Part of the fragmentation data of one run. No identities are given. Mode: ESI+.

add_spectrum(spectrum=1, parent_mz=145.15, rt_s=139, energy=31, m_z=[85.17, 86.18, 99.13, 103.18, 127.05], RelativeIntensity=[100, 4, 2, 3, 30])

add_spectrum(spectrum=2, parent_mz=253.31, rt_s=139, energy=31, m_z=[120.16, 154.22, 197.18, 210.19, 225.24, 226.31, 235.23], RelativeIntensity=[1, 3, 3, 2, 100, 9, 2])

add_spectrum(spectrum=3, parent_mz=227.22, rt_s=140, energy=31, m_z=[100.20, 117.16, 209.15, 210.22], RelativeIntensity=[7, 2, 100, 4])

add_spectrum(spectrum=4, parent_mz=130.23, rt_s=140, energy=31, m_z=[57.10, 58.22, 72.08, 74.11, 75.22, 84.17, 102.13, 112.19, 113.10, 130.16], RelativeIntensity=[17, 1, 1, 100, 3, 4, 1, 3, 1, 47])

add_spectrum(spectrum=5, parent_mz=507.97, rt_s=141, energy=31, m_z=[288.17, 317.32, 337.92, 401.96, 406.41, 415.27, 431.12, 446.32, 450.90, 452.01, 455.65, 456.45, 464.82, 465.90, 484.28, 489.79, 495.83, 497.50], RelativeIntensity=[6, 6, 3, 7, 4, 13, 3, 13, 13, 3, 3, 3, 45, 11, 7, 17, 100, 3])

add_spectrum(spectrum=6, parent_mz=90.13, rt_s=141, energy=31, m_z=[55.75, 58.52, 59.70, 61.42, 62.17, 72.13, 73.11, 90.32], RelativeIntensity=[1, 2, 2, 71, 73, 100, 10, 3])

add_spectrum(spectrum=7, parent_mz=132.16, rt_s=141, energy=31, m_z=[74.17, 75.22, 86.11], RelativeIntensity=[1, 2, 100])

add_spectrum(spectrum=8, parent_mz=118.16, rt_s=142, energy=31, m_z=[72.14], RelativeIntensity=[100])

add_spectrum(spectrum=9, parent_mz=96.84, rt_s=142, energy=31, m_z=[54.71, 55.31, 67.07, 68.10, 69.13, 78.10, 79.12, 81.08, 82.02, 97.14], RelativeIntensity=[3, 16, 11, 4, 100, 16, 84, 4, 6, 15])

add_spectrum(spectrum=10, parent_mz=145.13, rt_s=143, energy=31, m_z=[85.12, 86.16, 88.13, 98.13, 99.16, 103.09, 127.05], RelativeIntensity=[100, 6, 1, 1, 3, 5, 49])

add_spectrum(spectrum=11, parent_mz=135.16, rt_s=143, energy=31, m_z=[89.12, 107.07], RelativeIntensity=[100, 3])

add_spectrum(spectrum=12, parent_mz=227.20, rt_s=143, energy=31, m_z=[100.15, 117.22, 209.17, 210.27], RelativeIntensity=[4, 1, 100, 2])

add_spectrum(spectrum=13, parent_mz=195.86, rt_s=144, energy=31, m_z=[89.07, 133.20, 137.13, 138.29, 149.09, 150.11, 151.06, 152.33, 153.15, 154.15, 163.92, 167.01, 168.23, 177.09, 178.08, 179.09, 181.64], RelativeIntensity=[2, 2, 2, 3, 1, 2, 3, 1, 2, 4, 100, 2, 1, 6, 7, 2, 2])

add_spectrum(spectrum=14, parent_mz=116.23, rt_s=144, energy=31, m_z=[70.10, 71.18, 84.11, 88.08, 98.15, 116.19], RelativeIntensity=[100, 1, 5, 2, 2, 2])

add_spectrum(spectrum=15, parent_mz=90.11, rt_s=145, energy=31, m_z=[58.18, 59.28, 61.42, 62.11, 72.15, 73.07, 90.27], RelativeIntensity=[2, 1, 54, 77, 100, 8, 4])

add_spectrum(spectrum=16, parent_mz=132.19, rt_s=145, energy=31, m_z=[86.25], RelativeIntensity=[100])

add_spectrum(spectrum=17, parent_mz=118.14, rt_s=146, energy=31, m_z=[72.14], RelativeIntensity=[100])

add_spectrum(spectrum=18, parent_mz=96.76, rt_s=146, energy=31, m_z=[55.03, 56.25, 68.18, 69.19, 79.10], RelativeIntensity=[45, 6, 13, 100, 96])

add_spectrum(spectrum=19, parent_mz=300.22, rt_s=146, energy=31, m_z=[283.14], RelativeIntensity=[100])

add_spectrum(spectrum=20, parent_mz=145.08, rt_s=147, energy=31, m_z=[85.13, 86.12, 99.16, 103.13, 127.04], RelativeIntensity=[100, 7, 3, 5, 49])

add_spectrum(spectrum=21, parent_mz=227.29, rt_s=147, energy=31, m_z=[100.14, 114.17, 117.12, 209.18, 210.19], RelativeIntensity=[6, 2, 2, 100, 6])

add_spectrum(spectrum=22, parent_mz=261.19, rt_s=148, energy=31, m_z=[86.14, 132.21, 133.13, 198.16, 215.20, 217.97, 243.21, 244.16, 245.15], RelativeIntensity=[27, 100, 2, 4, 1, 1, 7, 24, 2])

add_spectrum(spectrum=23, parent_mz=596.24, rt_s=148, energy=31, m_z=[394.91, 404.00, 438.51, 443.57, 452.45, 460.60, 462.09, 479.32, 488.00, 488.99, 493.04, 494.00, 501.98, 502.96, 526.00, 542.69, 574.52, 582.95], RelativeIntensity=[3, 6, 3, 3, 18, 100, 2, 3, 49, 5, 13, 2, 94, 10, 27, 2, 2, 2])

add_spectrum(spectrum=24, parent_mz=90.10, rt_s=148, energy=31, m_z=[57.42, 58.30, 61.02, 61.97, 72.05, 73.23, 90.16], RelativeIntensity=[2, 2, 25, 99, 100, 3, 3])

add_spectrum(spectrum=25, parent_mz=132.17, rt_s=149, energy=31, m_z=[86.15], RelativeIntensity=[100])

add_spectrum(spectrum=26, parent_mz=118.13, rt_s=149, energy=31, m_z=[72.11], RelativeIntensity=[100])

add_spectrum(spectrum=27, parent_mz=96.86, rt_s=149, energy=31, m_z=[55.08, 67.25, 69.18, 79.09, 97.17], RelativeIntensity=[45, 14, 100, 93, 14])

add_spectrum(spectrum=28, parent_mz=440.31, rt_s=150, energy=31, m_z=[135.11, 152.10, 153.07, 176.21, 188.27, 194.28, 206.12, 223.11, 224.17, 267.15, 346.12, 353.89, 381.12, 393.69, 417.58, 421.41, 422.37, 427.10], RelativeIntensity=[3, 37, 3, 3, 1, 3, 2, 100, 10, 2, 1, 1, 1, 3, 1, 2, 4, 1])

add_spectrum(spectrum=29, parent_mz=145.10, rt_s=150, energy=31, m_z=[85.13, 86.11, 99.07, 103.20, 127.05], RelativeIntensity=[100, 6, 3, 5, 49])

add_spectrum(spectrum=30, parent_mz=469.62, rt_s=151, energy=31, m_z=[143.12, 161.15, 189.10, 286.21, 317.41, 398.48, 400.56, 402.38, 406.62, 407.54, 416.35, 419.83, 442.77, 443.44, 446.31, 447.26, 448.87, 457.56], RelativeIntensity=[2, 4, 11, 4, 3, 3, 2, 8, 2, 2, 7, 2, 6, 2, 6, 2, 100, 35])

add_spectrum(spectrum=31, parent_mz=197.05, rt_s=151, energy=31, m_z=[124.15, 150.26, 151.15, 163.98, 165.04, 169.20, 178.99, 180.19], RelativeIntensity=[2, 1, 7, 3, 1, 4, 100, 1])

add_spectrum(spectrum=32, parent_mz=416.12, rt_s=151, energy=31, m_z=[340.14, 343.06, 353.18, 399.04], RelativeIntensity=[2, 4, 1, 100])

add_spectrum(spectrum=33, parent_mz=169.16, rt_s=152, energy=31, m_z=[151.21, 152.21], RelativeIntensity=[100, 4])

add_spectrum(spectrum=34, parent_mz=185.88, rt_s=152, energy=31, m_z=[110.11, 111.10, 126.17, 139.07, 140.16, 156.91, 158.11, 167.08, 168.13, 169.17, 170.10], RelativeIntensity=[100, 14, 1, 2, 2, 5, 1, 34, 9, 5, 2])

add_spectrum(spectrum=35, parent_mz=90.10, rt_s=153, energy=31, m_z=[57.92, 60.47, 61.39, 62.15, 72.02, 73.14, 89.97], RelativeIntensity=[1, 6, 48, 65, 100, 4, 2])

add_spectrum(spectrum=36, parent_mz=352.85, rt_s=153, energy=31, m_z=[122.23, 123.27, 162.08, 201.97, 204.03, 213.99, 214.96, 216.11, 282.30, 294.13, 310.20, 311.16, 312.27, 324.21, 325.16, 334.22, 335.13, 336.23], RelativeIntensity=[3, 4, 12, 6, 3, 16, 9, 9, 4, 52, 4, 100, 8, 3, 6, 8, 14, 5])

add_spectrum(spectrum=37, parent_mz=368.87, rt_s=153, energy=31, m_z=[185.11, 231.12, 298.01, 299.18, 310.73, 312.30, 322.41, 323.48, 324.33, 326.50, 327.24, 338.27, 339.13, 340.22, 341.28, 350.98, 352.17, 356.73], RelativeIntensity=[100, 8, 6, 6, 8, 11, 13, 12, 9, 7, 8, 18, 16, 19, 21, 6, 8, 8])

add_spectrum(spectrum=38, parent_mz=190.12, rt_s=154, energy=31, m_z=[144.18, 162.07, 172.00, 173.10, 190.07], RelativeIntensity=[8, 2, 100, 9, 22])

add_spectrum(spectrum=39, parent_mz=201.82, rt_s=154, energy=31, m_z=[110.60, 113.12, 129.12, 142.16, 143.13, 144.21, 155.09, 156.05, 157.00, 159.06, 160.20, 169.12, 170.17, 173.09, 174.12, 183.05, 184.09, 185.08], RelativeIntensity=[5, 4, 13, 11, 100, 7, 15, 13, 11, 71, 11, 6, 6, 8, 10, 37, 39, 16])

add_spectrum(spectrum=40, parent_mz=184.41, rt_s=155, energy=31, m_z=[109.18, 110.09, 138.96, 157.06, 166.21, 167.13], RelativeIntensity=[11, 100, 2, 2, 4, 26])

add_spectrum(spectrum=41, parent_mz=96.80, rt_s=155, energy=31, m_z=[55.31, 57.24, 68.59, 69.21, 79.22, 80.02, 82.14], RelativeIntensity=[57, 14, 32, 56, 100, 13, 26])

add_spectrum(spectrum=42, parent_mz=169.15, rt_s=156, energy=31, m_z=[150.18, 151.12, 152.10], RelativeIntensity=[20, 100, 1])

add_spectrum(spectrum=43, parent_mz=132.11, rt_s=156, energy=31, m_z=[86.11], RelativeIntensity=[100])

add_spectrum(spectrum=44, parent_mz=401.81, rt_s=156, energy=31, m_z=[218.22, 250.09, 269.40, 315.31, 316.27, 329.03, 330.11, 355.21, 357.26, 358.12, 360.04, 373.22, 374.26, 383.20, 384.10, 385.11, 386.36, 388.37], RelativeIntensity=[25, 26, 29, 35, 31, 40, 28, 56, 45, 45, 47, 61, 34, 44, 100, 73, 56, 27])

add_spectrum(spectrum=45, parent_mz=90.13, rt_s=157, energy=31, m_z=[58.25, 60.66, 61.82, 72.10, 73.15, 90.16], RelativeIntensity=[2, 11, 98, 100, 5, 3])

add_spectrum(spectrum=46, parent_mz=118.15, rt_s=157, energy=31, m_z=[72.11], RelativeIntensity=[100])

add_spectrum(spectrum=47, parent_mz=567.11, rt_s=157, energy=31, m_z=[177.19, 205.06, 206.13, 333.09, 334.21, 353.81, 484.00, 507.06, 511.57, 513.09, 515.87, 525.06, 526.58, 549.15, 554.47, 557.37, 558.06, 558.72], RelativeIntensity=[8, 9, 2, 6, 1, 2, 2, 2, 100, 1, 18, 2, 1, 5, 2, 2, 13, 4])

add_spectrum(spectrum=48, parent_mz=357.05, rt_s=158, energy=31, m_z=[340.11], RelativeIntensity=[100])

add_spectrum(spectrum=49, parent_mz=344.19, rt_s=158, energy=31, m_z=[327.16], RelativeIntensity=[100])

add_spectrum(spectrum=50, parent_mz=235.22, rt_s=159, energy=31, m_z=[86.13, 87.14], RelativeIntensity=[100, 4])

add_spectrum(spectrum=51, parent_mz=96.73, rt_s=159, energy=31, m_z=[55.26, 67.44, 69.19, 79.09], RelativeIntensity=[24, 16, 100, 67])

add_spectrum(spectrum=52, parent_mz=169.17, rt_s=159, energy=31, m_z=[150.18, 151.15, 152.11], RelativeIntensity=[27, 100, 3])

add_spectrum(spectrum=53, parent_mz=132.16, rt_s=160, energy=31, m_z=[86.12], RelativeIntensity=[100])

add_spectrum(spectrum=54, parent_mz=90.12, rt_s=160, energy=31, m_z=[61.35, 62.17, 72.08, 73.06, 90.25], RelativeIntensity=[68, 58, 100, 12, 2])

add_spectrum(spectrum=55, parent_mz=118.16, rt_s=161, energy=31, m_z=[72.17], RelativeIntensity=[100])

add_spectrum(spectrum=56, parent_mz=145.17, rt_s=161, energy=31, m_z=[85.12, 86.19, 99.17, 103.23, 127.06], RelativeIntensity=[100, 6, 3, 4, 46])

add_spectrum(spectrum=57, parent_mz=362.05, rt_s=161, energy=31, m_z=[344.26], RelativeIntensity=[100])

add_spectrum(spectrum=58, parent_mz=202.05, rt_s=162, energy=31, m_z=[154.15, 155.12, 156.05, 157.07, 184.01, 184.99], RelativeIntensity=[5, 28, 100, 4, 3, 9])

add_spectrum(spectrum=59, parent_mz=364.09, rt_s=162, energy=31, m_z=[345.14, 346.12], RelativeIntensity=[48, 100])

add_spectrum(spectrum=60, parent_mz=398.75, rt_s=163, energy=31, m_z=[223.12, 245.92, 247.05, 271.24, 312.28, 332.13, 339.27, 341.36, 351.80, 354.20, 356.45, 366.18, 367.35, 370.32, 379.21, 380.27, 381.26, 382.32], RelativeIntensity=[21, 54, 29, 23, 32, 20, 41, 47, 49, 69, 26, 32, 22, 26, 36, 100, 81, 53])

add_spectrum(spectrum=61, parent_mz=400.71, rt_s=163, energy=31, m_z=[154.12, 156.14, 199.45, 200.08, 201.07, 202.11, 314.23, 315.52, 327.26, 341.35, 342.30, 343.35, 353.25, 356.24, 372.26, 382.06, 383.24, 391.43], RelativeIntensity=[8, 6, 10, 100, 44, 41, 5, 6, 5, 8, 8, 6, 5, 7, 6, 18, 14, 7])

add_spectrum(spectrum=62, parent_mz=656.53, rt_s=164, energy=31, m_z=[245.14, 416.24, 528.17, 563.20, 569.18, 586.65, 591.06, 595.32, 596.03, 623.32, 629.97, 630.61, 636.77, 638.56, 643.18, 644.26, 644.86, 647.48], RelativeIntensity=[4, 5, 4, 5, 3, 3, 6, 16, 10, 10, 3, 4, 5, 3, 10, 9, 100, 10])

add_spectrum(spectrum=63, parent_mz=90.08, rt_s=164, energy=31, m_z=[58.52, 61.05, 61.99, 72.14, 72.98, 89.99], RelativeIntensity=[2, 22, 83, 100, 3, 2])

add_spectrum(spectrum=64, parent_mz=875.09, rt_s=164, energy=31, m_z=[664.11, 720.63, 793.48, 817.68, 822.99, 823.79, 826.07, 829.09, 830.34, 831.23, 836.03, 836.66, 837.33, 853.00, 853.80, 857.38, 862.66, 863.53], RelativeIntensity=[56, 35, 49, 25, 100, 83, 27, 29, 45, 21, 20, 37, 24, 20, 35, 21, 49, 61])

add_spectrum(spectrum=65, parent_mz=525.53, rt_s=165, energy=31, m_z=[181.19, 217.15, 245.06, 319.21, 359.25, 416.11, 427.35, 472.94, 476.74, 483.88, 485.19, 495.47, 500.30, 502.13, 511.58, 514.84, 515.67, 518.09], RelativeIntensity=[4, 12, 24, 4, 5, 7, 6, 5, 9, 100, 4, 4, 4, 4, 83, 33, 21, 5])

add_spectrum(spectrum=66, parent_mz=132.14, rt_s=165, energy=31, m_z=[86.11], RelativeIntensity=[100])

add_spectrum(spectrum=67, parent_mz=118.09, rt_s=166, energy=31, m_z=[72.10], RelativeIntensity=[100])

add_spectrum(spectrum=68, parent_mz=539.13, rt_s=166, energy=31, m_z=[377.21], RelativeIntensity=[100])

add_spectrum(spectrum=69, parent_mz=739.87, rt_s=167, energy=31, m_z=[235.27, 263.19, 526.71, 569.16, 578.34, 644.76, 645.72, 664.10, 665.16, 669.92, 674.24, 675.41, 681.59, 682.43, 687.23, 692.17, 699.01, 726.40], RelativeIntensity=[21, 20, 6, 8, 8, 100, 9, 24, 10, 30, 87, 9, 34, 11, 22, 7, 10, 9])

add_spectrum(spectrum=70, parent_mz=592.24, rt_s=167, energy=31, m_z=[235.22, 236.27, 263.08, 333.79, 426.09, 426.82, 434.87, 448.86, 483.86, 503.92, 511.57, 512.73, 515.71, 552.42, 553.12, 562.63, 566.84, 569.77], RelativeIntensity=[27, 6, 25, 5, 12, 5, 8, 17, 100, 13, 40, 18, 6, 6, 6, 6, 9, 8])

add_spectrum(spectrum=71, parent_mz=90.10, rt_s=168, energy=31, m_z=[57.13, 58.33, 60.33, 61.30, 62.01, 72.11, 73.14, 90.12], RelativeIntensity=[1, 1, 9, 30, 75, 100, 10, 2])

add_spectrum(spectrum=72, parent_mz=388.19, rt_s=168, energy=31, m_z=[371.20], RelativeIntensity=[100])

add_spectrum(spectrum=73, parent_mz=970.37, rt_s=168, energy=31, m_z=[897.21, 900.71, 926.26, 929.48, 930.14, 936.57, 938.13, 939.68, 940.56, 943.59, 944.21, 947.60, 953.89, 954.86, 955.84, 957.08, 958.11, 959.41], RelativeIntensity=[30, 23, 60, 73, 22, 26, 31, 47, 100, 81, 86, 52, 20, 20, 31, 35, 48, 45])

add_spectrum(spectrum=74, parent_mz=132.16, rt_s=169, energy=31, m_z=[86.13], RelativeIntensity=[100])

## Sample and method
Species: Rattus norvegicus
Mass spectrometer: Thermo Q Exactive Orbitrap
Sample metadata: method: positive mode, reversed phase C18-PFP; material: brain tissue; chromatography: Reversed phase; ACE Excel 2 C18-PFP (100 x 2.1mm, 2um)
Dataset: Cocaine administration and withdrawal
